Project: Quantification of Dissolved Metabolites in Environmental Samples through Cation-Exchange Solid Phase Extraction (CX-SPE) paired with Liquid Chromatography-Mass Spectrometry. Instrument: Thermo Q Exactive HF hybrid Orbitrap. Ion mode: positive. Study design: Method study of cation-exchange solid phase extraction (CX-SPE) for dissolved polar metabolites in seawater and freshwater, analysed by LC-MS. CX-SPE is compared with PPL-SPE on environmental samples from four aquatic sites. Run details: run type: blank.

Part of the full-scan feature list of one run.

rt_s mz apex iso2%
309 284.197 5.3e4 -
309 487.653 4.0e4 -
309 700.097 3.9e4 -
309 257.165 3.2e4 -
309 323.174 2.4e4 -
309 312.040 2.1e4 -
309 216.124 2.1e4 -
309 101.079 1.7e4 -
309 217.089 1.7e4 -
309 708.510 1.7e4 -
309 785.074 1.6e4 -
309 533.350 1.4e4 -
310 146.081 3.4e4 -
310 127.050 2.5e4 -
310 289.176 2.1e4 -
310 240.232 2.0e4 -
310 182.190 1.6e4 -
311 123.941 3.7e4 -
311 680.994 3.3e4 -
311 424.598 2.9e4 -
311 288.144 2.5e4 -
311 314.179 2.4e4 -
311 573.986 2.3e4 -
311 572.630 2.0e4 -
311 141.102 1.9e4 -
311 233.915 1.8e4 -
311 289.248 1.5e4 -
312 615.120 7.7e4 -
312 192.944 6.6e4 -
312 223.977 6.0e4 -
312 335.029 3.9e4 -
312 277.922 3.5e4 -
312 531.144 3.0e4 -
312 134.090 2.6e4 -
312 227.507 2.3e4 -
312 362.899 2.2e4 -
312 371.327 2.2e4 -
312 113.060 2.1e4 -
312 488.154 1.8e4 -
312 163.123 1.6e4 -
